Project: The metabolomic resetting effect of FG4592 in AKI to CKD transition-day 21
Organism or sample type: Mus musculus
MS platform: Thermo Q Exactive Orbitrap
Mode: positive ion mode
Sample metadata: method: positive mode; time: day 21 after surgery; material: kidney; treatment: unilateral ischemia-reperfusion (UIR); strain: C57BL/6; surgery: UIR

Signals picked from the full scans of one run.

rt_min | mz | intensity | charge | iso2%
4.42 | 174.1 | 2.4e5 | - | -
4.44 | 127.0 | 2.2e6 | - | -
4.44 | 144.1 | 8.0e5 | - | -
4.44 | 99.0 | 2.8e5 | - | -
4.47 | 205.1 | 2.7e6 | - | -
4.47 | 102.1 | 1.6e6 | - | -
4.47 | 160.0 | 7.8e5 | - | -
4.47 | 129.1 | 6.4e5 | - | -
4.47 | 166.1 | 4.6e5 | - | -
4.47 | 99.1 | 4.1e5 | - | -
4.47 | 307.1 | 3.2e5 | - | -
4.47 | 100.1 | 2.8e5 | - | -
4.49 | 262.2 | 1.3e6 | 1 | -
4.49 | 153.0 | 8.8e5 | - | -
4.49 | 151.1 | 5.0e5 | - | -
4.49 | 179.1 | 2.3e5 | - | -
4.52 | 126.1 | 8.4e5 | - | -
4.52 | 177.0 | 6.7e5 | 1 | -
4.52 | 140.1 | 3.8e5 | - | -
4.52 | 182.1 | 2.3e5 | - | -
4.54 | 104.1 | 1.4e6 | - | -
4.54 | 102.1 | 1.0e6 | - | -
4.54 | 160.0 | 7.2e5 | - | -
4.54 | 301.1 | 7.1e5 | - | -
4.54 | 156.0 | 4.6e5 | - | -
4.54 | 229.2 | 4.5e5 | - | -
4.54 | 167.1 | 2.8e5 | - | -
4.54 | 167.1 | 2.1e5 | - | -
4.57 | 294.2 | 2.9e6 | 1 | 2
4.57 | 123.1 | 1.9e6 | - | -
4.57 | 160.0 | 8.9e5 | - | -
4.57 | 119.1 | 5.9e5 | - | -
4.57 | 237.2 | 4.9e5 | - | -
4.57 | 133.1 | 3.9e5 | - | -
4.57 | 201.0 | 3.6e5 | - | -
4.57 | 182.1 | 3.3e5 | - | -
4.57 | 163.0 | 3.3e5 | - | -
4.57 | 142.1 | 2.7e5 | - | -
4.57 | 115.1 | 2.7e5 | - | -
4.57 | 169.1 | 2.6e5 | - | -
4.57 | 154.1 | 2.2e5 | - | -
4.57 | 112.0 | 2.1e5 | - | -
4.59 | 145.0 | 2.4e6 | - | -
4.59 | 127.0 | 2.3e6 | 1 | -
4.59 | 128.1 | 1.2e6 | - | -
4.59 | 276.1 | 1.0e6 | 1 | -
4.59 | 153.0 | 1.0e6 | - | -
4.59 | 144.1 | 8.2e5 | - | -
4.59 | 120.1 | 6.0e5 | - | -
4.59 | 115.0 | 5.6e5 | - | -
4.59 | 107.1 | 5.0e5 | - | -
4.59 | 137.1 | 4.3e5 | - | -
4.59 | 121.1 | 3.6e5 | - | -
4.59 | 120.1 | 3.3e5 | - | -
4.59 | 140.0 | 2.9e5 | - | -
4.59 | 121.1 | 2.7e5 | - | -
4.59 | 135.1 | 2.3e5 | - | -
4.59 | 185.1 | 2.3e5 | - | -
4.59 | 156.1 | 2.1e5 | - | -
4.62 | 205.1 | 2.7e6 | - | -
4.62 | 101.1 | 2.1e6 | - | -
4.62 | 158.1 | 4.9e5 | 1 | -
4.62 | 151.1 | 4.2e5 | - | -
4.62 | 123.0 | 2.8e5 | - | -
4.62 | 128.0 | 2.6e5 | - | -
4.62 | 139.0 | 2.5e5 | - | -
4.62 | 147.1 | 2.0e5 | - | -
4.64 | 143.0 | 9.7e5 | - | -
4.64 | 119.1 | 5.3e5 | - | -
4.64 | 229.2 | 5.3e5 | - | -
4.64 | 166.1 | 4.9e5 | 1 | -
4.64 | 119.1 | 3.2e5 | - | -
4.67 | 130.1 | 6.0e5 | - | -
4.67 | 160.1 | 3.3e5 | - | -
4.69 | 123.1 | 1.8e6 | - | -
4.69 | 115.0 | 4.9e5 | - | -
4.69 | 131.1 | 2.7e5 | - | -
4.69 | 112.1 | 2.3e5 | - | -
4.69 | 117.1 | 2.2e5 | - | -
4.72 | 145.1 | 2.3e6 | - | -
4.72 | 127.0 | 2.1e6 | 1 | -
4.72 | 224.1 | 1.3e6 | - | -
4.72 | 160.0 | 7.3e5 | - | -
4.72 | 301.1 | 6.6e5 | - | -
4.72 | 196.1 | 4.0e5 | - | -
4.72 | 363.1 | 2.8e5 | - | -
4.72 | 115.1 | 2.5e5 | - | -
4.72 | 143.1 | 2.1e5 | - | -
4.74 | 116.1 | 1.2e6 | - | -
4.74 | 153.1 | 3.7e5 | - | -
4.74 | 128.1 | 2.9e5 | - | -
4.74 | 152.1 | 2.8e5 | - | -
4.74 | 142.1 | 2.3e5 | - | -
4.74 | 168.1 | 2.3e5 | - | -
4.74 | 176.1 | 2.0e5 | - | -
4.77 | 205.1 | 2.4e6 | - | -
4.77 | 136.1 | 1.3e6 | - | -
4.77 | 120.1 | 3.4e5 | - | -
4.79 | 145.1 | 2.1e6 | - | -
4.79 | 144.1 | 9.9e5 | - | -
4.79 | 107.1 | 5.1e5 | - | -
4.79 | 151.1 | 5.1e5 | - | -
4.79 | 83.1 | 5.0e5 | - | -
4.79 | 133.1 | 4.0e5 | - | -
4.79 | 137.1 | 3.7e5 | - | -
4.79 | 140.1 | 3.5e5 | - | -
4.79 | 88.1 | 2.5e5 | - | -
4.79 | 179.1 | 2.2e5 | - | -
4.79 | 217.2 | 2.1e5 | - | -
4.82 | 153.0 | 9.4e5 | - | -
4.82 | 301.1 | 7.4e5 | - | -
4.82 | 153.1 | 4.2e5 | - | -
4.82 | 138.1 | 2.4e5 | - | -
4.84 | 113.0 | 1.8e6 | - | -
4.84 | 362.1 | 9.4e5 | 1 | -
4.84 | 136.1 | 8.3e5 | - | -
4.84 | 115.0 | 5.5e5 | - | -
4.84 | 151.1 | 4.9e5 | - | -
4.84 | 140.1 | 3.2e5 | - | -
4.84 | 182.1 | 2.5e5 | - | -
4.84 | 117.1 | 2.2e5 | - | -
4.84 | 211.1 | 2.1e5 | - | -
4.87 | 205.1 | 2.6e6 | - | -
4.87 | 145.0 | 2.2e6 | - | -
4.87 | 123.1 | 1.8e6 | - | -
4.87 | 114.1 | 7.0e5 | - | -
4.87 | 119.1 | 5.0e5 | - | -
4.87 | 128.1 | 3.3e5 | - | -
4.87 | 140.0 | 3.2e5 | - | -
4.87 | 135.1 | 2.2e5 | - | -
4.87 | 290.1 | 2.0e5 | - | -
4.89 | 153.1 | 8.3e5 | - | -
4.89 | 154.0 | 5.7e5 | - | -
4.89 | 158.1 | 3.9e5 | - | -
4.89 | 140.1 | 3.1e5 | - | -
4.89 | 152.1 | 2.9e5 | - | -
4.89 | 246.1 | 2.8e5 | - | -
4.89 | 221.1 | 2.2e5 | - | -
4.89 | 154.1 | 2.1e5 | - | -
4.92 | 218.1 | 1.0e6 | 1 | -
4.92 | 126.1 | 6.2e5 | - | -
4.92 | 202.1 | 5.5e5 | - | -
4.92 | 154.1 | 4.7e5 | - | -
4.92 | 249.1 | 3.1e5 | - | -
4.92 | 112.0 | 2.2e5 | - | -
4.94 | 300.1 | 1.7e6 | - | -
4.94 | 152.1 | 2.2e5 | - | -
4.97 | 151.1 | 4.1e5 | - | -
4.97 | 187.1 | 3.1e5 | - | -
4.97 | 155.1 | 2.3e5 | - | -
4.99 | 127.0 | 2.0e6 | 1 | -
4.99 | 123.1 | 1.8e6 | - | -
4.99 | 287.2 | 4.7e5 | - | -
4.99 | 246.1 | 4.3e5 | - | -
4.99 | 378.1 | 3.6e5 | - | -
4.99 | 169.1 | 2.6e5 | - | -
4.99 | 99.0 | 2.5e5 | - | -
5.02 | 123.1 | 1.6e6 | - | -
5.02 | 194.1 | 1.5e6 | 1 | -
5.02 | 264.1 | 9.6e5 | - | -
5.02 | 107.1 | 4.9e5 | - | -
5.02 | 115.0 | 4.9e5 | - | -
5.02 | 151.1 | 4.8e5 | - | -
5.02 | 206.1 | 3.1e5 | - | -
5.02 | 100.1 | 2.7e5 | - | -
5.02 | 163.0 | 2.6e5 | - | -
5.04 | 171.1 | 2.3e6 | - | -
5.04 | 130.1 | 7.2e5 | 1 | -
5.04 | 229.2 | 6.1e5 | 1 | -
5.04 | 132.0 | 5.0e5 | - | -
5.04 | 166.1 | 4.7e5 | - | -
5.04 | 133.1 | 4.4e5 | 1 | -
5.04 | 162.1 | 2.0e5 | - | -
5.07 | 284.1 | 3.5e6 | - | -
5.07 | 152.1 | 2.7e6 | - | -
5.07 | 123.1 | 1.7e6 | - | -
5.07 | 138.0 | 1.5e6 | 1 | 24
5.07 | 83.1 | 7.3e5 | - | -
5.07 | 291.1 | 4.5e5 | - | -
5.07 | 138.0 | 4.1e5 | - | -
5.07 | 117.1 | 2.1e5 | - | -
5.09 | 114.1 | 7.0e5 | - | -
5.09 | 84.1 | 6.4e5 | 1 | -
5.09 | 217.1 | 5.2e5 | - | -
5.09 | 131.1 | 2.5e5 | - | -
5.09 | 488.2 | 2.3e5 | - | -
5.09 | 100.1 | 2.0e5 | - | -
5.12 | 205.1 | 2.6e6 | - | -
5.12 | 128.1 | 1.2e6 | - | -
5.12 | 229.2 | 7.6e5 | - | -
5.12 | 107.1 | 4.8e5 | - | -
5.12 | 155.1 | 3.2e5 | - | -
5.12 | 239.1 | 2.7e5 | - | -
5.12 | 195.1 | 2.4e5 | - | -
5.14 | 145.0 | 1.8e6 | - | -
5.14 | 183.0 | 1.1e6 | 1 | -
5.14 | 126.1 | 7.6e5 | - | -
5.14 | 249.1 | 3.6e5 | - | -
5.14 | 125.1 | 2.8e5 | - | -
5.14 | 636.1 | 2.7e5 | - | -
5.14 | 186.1 | 2.5e5 | - | -
5.14 | 142.1 | 2.5e5 | - | -
5.17 | 171.1 | 1.9e6 | - | -
5.17 | 129.1 | 6.3e5 | - | -
5.17 | 107.1 | 5.2e5 | - | -
5.17 | 128.1 | 3.5e5 | - | -
5.19 | 194.1 | 2.3e6 | - | -
5.19 | 98.5 | 1.2e6 | - | -
5.19 | 99.5 | 4.3e5 | - | -
5.19 | 154.0 | 2.3e5 | - | -
5.19 | 179.1 | 2.3e5 | - | -
5.19 | 429.1 | 2.3e5 | - | -
5.22 | 113.0 | 1.9e6 | - | -
5.22 | 116.1 | 1.5e6 | - | -
5.22 | 144.1 | 1.2e6 | - | -
5.22 | 104.1 | 1.0e6 | - | -
5.22 | 301.1 | 8.3e5 | - | -
5.22 | 247.1 | 7.1e5 | - | -
5.22 | 190.0 | 6.4e5 | - | -
5.22 | 115.0 | 5.1e5 | - | -
5.22 | 237.2 | 4.3e5 | - | -
5.22 | 119.1 | 4.3e5 | - | -
5.22 | 160.0 | 3.9e5 | - | -
5.22 | 133.1 | 3.7e5 | - | -
5.22 | 128.1 | 3.5e5 | - | -
5.22 | 169.1 | 2.5e5 | - | -
5.22 | 154.1 | 2.0e5 | - | -
5.24 | 101.1 | 1.8e6 | - | -
5.24 | 199.2 | 8.5e5 | - | -
5.24 | 153.1 | 3.0e5 | - | -
5.24 | 137.1 | 3.0e5 | - | -
5.24 | 125.1 | 2.0e5 | - | -
5.27 | 205.1 | 2.5e6 | 1 | -
5.27 | 217.2 | 7.1e5 | 1 | -
5.27 | 129.1 | 5.8e5 | - | -
5.27 | 287.2 | 4.6e5 | 1 | -
5.27 | 399.1 | 2.2e5 | - | -
5.29 | 152.1 | 5.7e5 | 1 | -
5.29 | 195.1 | 3.4e5 | - | -
5.29 | 140.1 | 3.3e5 | - | -
5.32 | 285.1 | 4.3e6 | - | -
5.32 | 194.1 | 3.5e6 | 1 | 5
5.32 | 153.0 | 2.7e6 | 1 | -
5.32 | 144.1 | 1.0e6 | 1 | -
5.32 | 182.1 | 3.8e5 | - | -
5.32 | 160.1 | 2.5e5 | - | -
5.32 | 130.0 | 2.3e5 | - | -
5.32 | 211.1 | 2.1e5 | - | -
5.32 | 168.1 | 2.1e5 | - | -
5.34 | 298.1 | 1.8e6 | 1 | -
5.34 | 262.2 | 1.4e6 | - | -
5.34 | 166.1 | 9.1e5 | - | -
5.34 | 237.2 | 4.5e5 | - | -
5.34 | 415.6 | 3.3e5 | - | -
5.34 | 163.0 | 2.6e5 | - | -
5.34 | 179.1 | 2.3e5 | - | -
5.34 | 172.2 | 2.3e5 | - | -
5.37 | 478.1 | 3.1e6 | 1 | -
5.37 | 232.1 | 2.4e6 | - | -
5.37 | 145.0 | 1.6e6 | - | -
5.37 | 166.1 | 8.8e5 | - | -
5.37 | 290.1 | 5.2e5 | - | -
5.37 | 232.2 | 3.7e5 | - | -
5.37 | 250.1 | 2.6e5 | - | -
5.37 | 290.1 | 2.5e5 | - | -
5.37 | 128.0 | 2.4e5 | - | -
5.37 | 271.1 | 2.3e5 | - | -
5.37 | 152.1 | 2.1e5 | - | -
5.40 | 194.1 | 3.0e6 | 1 | -
5.40 | 363.1 | 7.4e5 | - | -
5.40 | 115.0 | 5.2e5 | - | -
5.40 | 307.1 | 4.4e5 | - | -
5.40 | 182.1 | 3.4e5 | 1 | -
5.40 | 229.2 | 3.4e5 | - | -
5.40 | 187.1 | 2.7e5 | - | -
5.40 | 135.1 | 2.1e5 | - | -
5.40 | 169.1 | 2.1e5 | - | -
5.42 | 234.1 | 2.2e6 | 1 | -
5.42 | 199.2 | 8.4e5 | 1 | -
5.42 | 427.6 | 6.6e5 | - | -
5.42 | 129.1 | 5.0e5 | - | -
5.42 | 156.1 | 4.9e5 | - | -
5.42 | 245.1 | 3.5e5 | - | -
5.42 | 100.1 | 3.3e5 | - | -
5.42 | 428.1 | 2.9e5 | - | -
5.42 | 274.2 | 2.0e5 | - | -
5.45 | 215.0 | 4.7e5 | - | -
5.45 | 112.1 | 3.8e5 | - | -
5.45 | 204.1 | 3.8e5 | - | -
5.47 | 145.0 | 1.5e6 | - | -
5.47 | 104.1 | 1.3e6 | 1 | -
5.47 | 128.1 | 1.0e6 | - | -
5.47 | 137.1 | 5.7e5 | - | -
5.47 | 174.1 | 4.5e5 | - | -
5.47 | 122.5 | 2.8e5 | - | -
5.47 | 168.1 | 2.0e5 | - | -
5.50 | 205.1 | 2.6e6 | 1 | -
5.50 | 171.1 | 1.9e6 | 1 | 6
5.50 | 127.0 | 1.8e6 | - | -
5.50 | 310.2 | 9.2e5 | - | -
5.50 | 229.2 | 4.8e5 | - | -
5.50 | 158.1 | 3.7e5 | - | -
5.50 | 435.6 | 3.4e5 | - | -
5.50 | 187.1 | 2.9e5 | - | -
5.52 | 151.1 | 9.5e5 | 1 | 27
5.52 | 277.1 | 7.3e5 | - | -
5.52 | 283.1 | 6.3e5 | - | -
5.52 | 152.1 | 4.5e5 | - | -
5.52 | 429.1 | 3.5e5 | - | -
5.52 | 99.1 | 3.1e5 | - | -
5.52 | 283.1 | 2.6e5 | - | -
5.52 | 142.1 | 2.2e5 | - | -
5.55 | 298.1 | 2.1e6 | 1 | -
5.55 | 177.1 | 2.3e5 | - | -
5.57 | 166.1 | 1.3e6 | - | -
5.57 | 102.1 | 9.0e5 | - | -
5.57 | 282.1 | 4.9e5 | - | -
5.57 | 140.1 | 2.8e5 | - | -
5.57 | 388.1 | 2.0e5 | - | -
5.60 | 194.1 | 2.0e6 | 1 | -
5.60 | 102.1 | 1.6e6 | - | -
5.60 | 151.1 | 5.4e5 | - | -
5.60 | 221.1 | 4.0e5 | - | -
5.60 | 276.1 | 2.5e5 | - | -
5.60 | 153.1 | 2.2e5 | - | -
5.63 | 297.0 | 8.7e5 | - | -
5.63 | 326.1 | 7.3e5 | - | -
5.63 | 264.1 | 6.1e5 | - | -
5.63 | 423.1 | 5.4e5 | 1 | -
5.63 | 208.1 | 4.9e5 | - | -
5.63 | 212.1 | 2.4e5 | - | -
5.63 | 245.1 | 2.3e5 | - | -
5.63 | 160.1 | 2.2e5 | - | -
5.65 | 247.1 | 2.5e6 | 1 | -
5.65 | 251.1 | 1.8e6 | 1 | -
5.65 | 217.2 | 1.2e6 | 1 | -
5.65 | 301.1 | 7.2e5 | 1 | -
5.65 | 263.1 | 4.6e5 | - | -
5.65 | 269.1 | 3.6e5 | - | -
5.65 | 164.1 | 3.6e5 | - | -
5.65 | 112.1 | 3.2e5 | - | -
5.65 | 120.1 | 2.9e5 | - | -
5.65 | 195.1 | 2.2e5 | - | -
5.68 | 171.1 | 2.1e6 | - | -
5.68 | 145.0 | 1.3e6 | - | -
5.68 | 144.1 | 1.3e6 | - | -
5.68 | 199.2 | 8.3e5 | - | -
5.68 | 136.1 | 7.9e5 | - | -
5.68 | 126.1 | 7.6e5 | - | -
5.68 | 211.2 | 3.6e5 | 1 | 24
5.68 | 187.1 | 3.1e5 | - | -
5.68 | 140.1 | 3.0e5 | - | -
5.68 | 133.1 | 2.9e5 | - | -
5.68 | 142.1 | 2.6e5 | - | -
5.68 | 209.1 | 2.3e5 | - | -
5.68 | 272.2 | 2.3e5 | - | -
5.68 | 160.1 | 2.1e5 | - | -
5.68 | 125.1 | 2.0e5 | - | -
5.70 | 114.1 | 7.1e5 | - | -
5.70 | 129.0 | 4.0e5 | - | -
5.70 | 282.1 | 3.6e5 | - | -
5.70 | 587.6 | 2.9e5 | - | -
5.70 | 169.1 | 2.9e5 | - | -
5.70 | 150.1 | 2.9e5 | - | -
5.70 | 155.1 | 2.2e5 | - | -
5.70 | 157.0 | 2.0e5 | - | -
5.73 | 166.1 | 3.8e6 | - | -
5.73 | 127.0 | 2.2e6 | - | -
5.73 | 153.0 | 1.5e6 | - | -
5.73 | 194.1 | 1.5e6 | - | -
5.73 | 435.1 | 5.9e5 | 1 | -
5.73 | 136.1 | 5.7e5 | - | -
5.73 | 443.1 | 4.9e5 | - | -
5.73 | 138.1 | 4.0e5 | - | -
5.73 | 579.6 | 3.0e5 | - | -
5.73 | 435.6 | 2.5e5 | - | -
5.73 | 185.1 | 2.0e5 | - | -
5.75 | 250.1 | 2.5e6 | - | -
5.75 | 103.1 | 1.6e6 | - | -
5.75 | 145.0 | 1.4e6 | - | -
5.75 | 144.1 | 1.1e6 | 1 | -
5.75 | 144.1 | 7.7e5 | 1 | -
5.75 | 111.1 | 6.9e5 | - | -
5.75 | 222.1 | 6.0e5 | - | -
5.75 | 209.1 | 5.9e5 | - | -
5.75 | 156.1 | 4.7e5 | - | -
5.75 | 192.1 | 3.1e5 | - | -
5.75 | 163.0 | 2.4e5 | - | -
5.75 | 262.1 | 2.1e5 | - | -
5.78 | 120.1 | 1.9e6 | - | -
5.78 | 102.1 | 1.9e6 | - | -
5.78 | 128.1 | 1.2e6 | - | -
5.78 | 278.1 | 4.1e5 | - | -
5.78 | 187.1 | 3.6e5 | - | -
5.78 | 139.0 | 3.5e5 | - | -
5.80 | 167.1 | 2.7e6 | 1 | 14
5.80 | 444.2 | 2.7e6 | 1 | -
5.80 | 207.1 | 1.8e6 | - | -
5.80 | 190.1 | 1.5e6 | - | -
5.80 | 107.0 | 1.3e6 | - | -
